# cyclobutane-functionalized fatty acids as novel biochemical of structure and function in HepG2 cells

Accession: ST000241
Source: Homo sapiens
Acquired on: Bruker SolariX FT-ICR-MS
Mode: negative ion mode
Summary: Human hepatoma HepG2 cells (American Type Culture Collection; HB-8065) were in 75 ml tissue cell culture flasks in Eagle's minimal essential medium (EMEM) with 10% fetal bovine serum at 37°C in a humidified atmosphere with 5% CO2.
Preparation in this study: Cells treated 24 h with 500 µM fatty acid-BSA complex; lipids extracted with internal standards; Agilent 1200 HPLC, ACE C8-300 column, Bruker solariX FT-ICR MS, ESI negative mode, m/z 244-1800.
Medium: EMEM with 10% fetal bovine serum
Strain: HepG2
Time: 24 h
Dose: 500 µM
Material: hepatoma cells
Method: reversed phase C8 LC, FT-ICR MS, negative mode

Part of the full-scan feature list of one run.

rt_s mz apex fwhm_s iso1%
1573 766.538 2.0e6 22 44
1573 766.492 9.5e5 22 46
1573 766.548 8.2e5 22 48
1573 834.503 5.1e5 26 -
1573 766.557 4.6e5 22 48
1573 383.278 4.1e5 22 -
1573 1100.232 3.5e5 7 69
1573 766.567 3.0e5 22 53
1574 255.523 1.8e6 4 -
1574 153.315 2.0e5 21 -
1574 1279.770 1.7e5 12 69
1574 792.515 1.5e5 13 -
1575 1470.038 2.3e5 29 -
1575 774.525 2.1e5 13 -
1576 247.522 2.8e5 6 -
1577 1483.993 3.5e5 14 -
1577 818.548 2.0e5 40 -
1577 829.512 1.4e5 23 -
1578 864.551 1.7e5 25 71
1580 1510.007 5.4e5 21 89
1580 1484.997 2.6e5 18 -
1581 750.511 1.1e6 135 -
1581 691.536 2.9e5 8 46
1581 790.413 1.7e5 10 -
1582 760.495 1.5e5 4 -
1584 1194.725 5.0e5 9 57
1584 690.493 2.4e5 15 57
1586 238.849 6.1e5 7 -
1586 641.523 2.3e5 22 -
1586 743.482 1.7e5 17 -
1587 664.574 4.6e5 15 49
1587 1450.006 2.6e5 17 -
1587 716.470 2.0e5 15 -
1587 805.514 1.4e5 26 -
1588 1032.684 3.1e6 9 59
1588 1447.999 5.0e5 18 -
1588 1704.147 3.2e5 7 81
1588 1433.981 2.6e5 15 -
1588 1168.712 2.3e5 11 -
1588 784.491 2.1e5 14 -
1588 344.257 1.8e5 9 60
1588 248.191 1.6e5 18 -
1588 790.531 1.6e5 39 -
1588 690.589 7.8e5 10 41
1588 247.856 7.4e5 18 -
1588 638.560 5.1e5 11 52
1588 1730.149 2.4e5 10 102
1588 986.683 2.0e5 11 62
1588 1445.035 1.6e5 23 -
1588 743.569 1.5e5 16 -
1589 716.507 1.1e7 16 43
1589 742.538 2.1e6 17 45
1589 1006.671 1.9e6 9 68
1589 247.522 1.8e6 17 43
1589 1460.001 1.2e6 13 103
1589 742.495 9.4e5 17 46
1589 238.849 6.6e5 6 40
1589 742.556 4.8e5 17 51
1589 371.277 4.2e5 17 45
1589 826.086 3.2e5 88 -
1589 371.264 2.8e5 15 -
1589 743.489 2.4e5 11 -
1589 358.269 1.6e5 17 44
1590 1474.013 9.2e5 22 93
1590 780.535 3.1e5 35 -
1590 719.516 2.8e5 13 -
1590 1477.021 1.9e5 24 -
1591 742.521 2.9e7 17 45
1591 1486.008 1.3e6 13 95
1591 788.524 1.0e6 39 52
1591 810.505 3.9e5 27 53
1591 1434.986 2.6e5 13 -
1591 148.515 1.9e5 18 -
1592 1449.002 4.4e5 22 -
1592 717.526 3.4e5 17 -
1593 754.520 8.5e5 23 48
1593 667.538 2.3e5 13 43
1593 724.512 1.8e5 13 -
1594 870.643 1.4e6 9 52
1594 1513.025 3.4e5 19 60
1594 1533.016 1.5e5 19 -
1594 1542.120 1.5e5 11 80
1594 752.517 1.4e5 45 -
1595 1446.037 1.6e5 18 -
1596 844.628 6.3e5 9 57
1596 744.508 2.4e5 7 -
1597 1532.015 2.5e5 19 -
1597 780.372 1.7e6 12 37
1597 1016.690 7.7e5 11 67
1598 751.514 4.9e5 112 -
1598 1512.020 3.2e5 39 -
1599 815.543 2.2e5 33 -
1599 1035.704 1.7e5 4 -
1600 990.677 1.1e6 9 71
1600 776.496 2.3e5 119 -
1601 258.858 3.7e5 67 -
1601 840.553 2.3e5 52 -
1601 638.579 1.7e5 4 -
1602 779.534 2.0e5 68 -
1603 814.539 3.8e5 41 -
1603 1173.245 3.2e5 9 104
1603 1509.016 2.2e5 41 -
1603 637.576 2.0e5 12 -
1603 803.523 1.5e5 35 -
1604 776.525 6.4e6 158 -
1604 854.648 5.8e5 10 52
1604 258.858 3.7e5 9 -
1604 878.566 1.5e5 15 -
1605 1046.700 1.4e5 10 -
1606 678.589 3.1e5 13 47
1606 781.538 1.4e5 35 -
1606 828.634 5.1e5 11 57
1607 776.553 2.1e5 154 45
1609 1020.685 8.9e5 10 60
1610 652.575 1.9e5 13 -
1611 777.528 3.0e6 153 27
1613 776.506 5.0e5 152 51
1613 258.858 3.8e5 55 49
1614 1536.036 1.6e5 49 -
1614 919.696 2.1e5 14 72
1615 858.643 4.6e5 9 39
1616 804.545 5.1e5 139 -
1617 802.539 3.7e6 156 -
1617 818.442 1.9e5 6 -
1617 669.553 1.9e5 10 -
1619 694.611 2.7e5 11 32
1620 1004.691 3.5e5 8 72
1620 692.589 1.8e5 5 -
1621 256.194 5.4e5 13 -
1621 709.594 1.9e5 7 -
1621 837.523 1.7e5 20 -
1622 794.550 1.0e6 22 50
1622 1416.109 2.0e5 7 60
1622 230.881 1.5e5 12 -
1623 692.604 2.7e6 12 46
1623 841.556 1.7e5 47 -
1623 768.535 1.0e7 20 49
1623 756.536 5.4e5 20 -
1623 1528.047 1.9e5 26 50
1623 1471.050 1.8e5 13 -
1623 842.648 1.8e5 12 -
1623 384.285 1.6e5 19 62
1623 813.526 1.5e5 13 -
1624 256.529 3.1e5 15 -
1624 1196.740 1.9e5 9 90
1625 666.590 9.8e5 12 52
1625 1500.021 5.7e5 50 89
1625 768.498 1.9e5 20 -
1625 1034.667 1.4e5 8 -
1626 768.517 9.0e5 20 44
1626 1526.041 4.3e5 18 94
1626 1538.040 4.1e5 12 102
1627 1034.700 1.5e6 9 59
1628 836.519 3.5e5 13 -
1629 808.402 1.7e6 11 42
1629 730.522 5.3e5 33 59
1629 1249.256 2.7e5 13 -
1629 1540.047 2.3e5 18 46
1629 831.527 1.6e5 18 -
1630 757.539 2.4e5 22 -
1630 1502.027 2.1e5 54 63
1630 1510.015 1.7e5 17 -
1632 1535.034 2.8e5 41 -
1632 1248.257 3.4e5 11 -
1632 1247.258 2.4e5 12 -
1632 1250.256 2.1e5 8 62
1633 803.542 1.8e6 154 -
1633 872.658 7.6e5 10 53
1633 821.567 3.6e5 14 32
1635 707.623 1.7e5 9 -
1635 726.527 1.5e5 31 -
1636 1018.706 4.7e5 10 64
1636 844.508 2.7e5 40 -
1638 706.619 2.4e5 11 -
1638 267.530 2.0e5 156 -
1639 820.564 5.6e5 18 -
1640 1508.011 2.4e5 88 -
1640 1534.031 2.7e5 52 -
1640 830.559 1.9e5 60 -
1641 856.664 3.9e5 11 66
1641 802.519 3.0e5 150 -
1642 718.504 2.1e5 7 -
1642 752.517 1.4e5 39 -
1643 680.605 5.4e5 12 47
1643 793.514 2.0e5 53 -
1644 827.081 1.8e5 40 -
1645 802.559 2.8e5 117 56
1646 829.556 6.6e5 100 -
1647 803.523 1.5e5 15 -
1648 845.511 1.8e5 31 -
1651 828.553 1.2e6 101 -
1653 840.553 1.4e5 16 -
1654 870.522 1.6e5 72 59
1657 819.528 1.5e5 35 -
1658 749.565 2.1e5 92 -
1658 836.432 1.9e6 10 39
1658 694.620 1.1e6 11 49
1658 1322.271 2.0e5 8 84
1660 776.496 1.7e5 32 -
1662 239.521 6.9e5 9 -
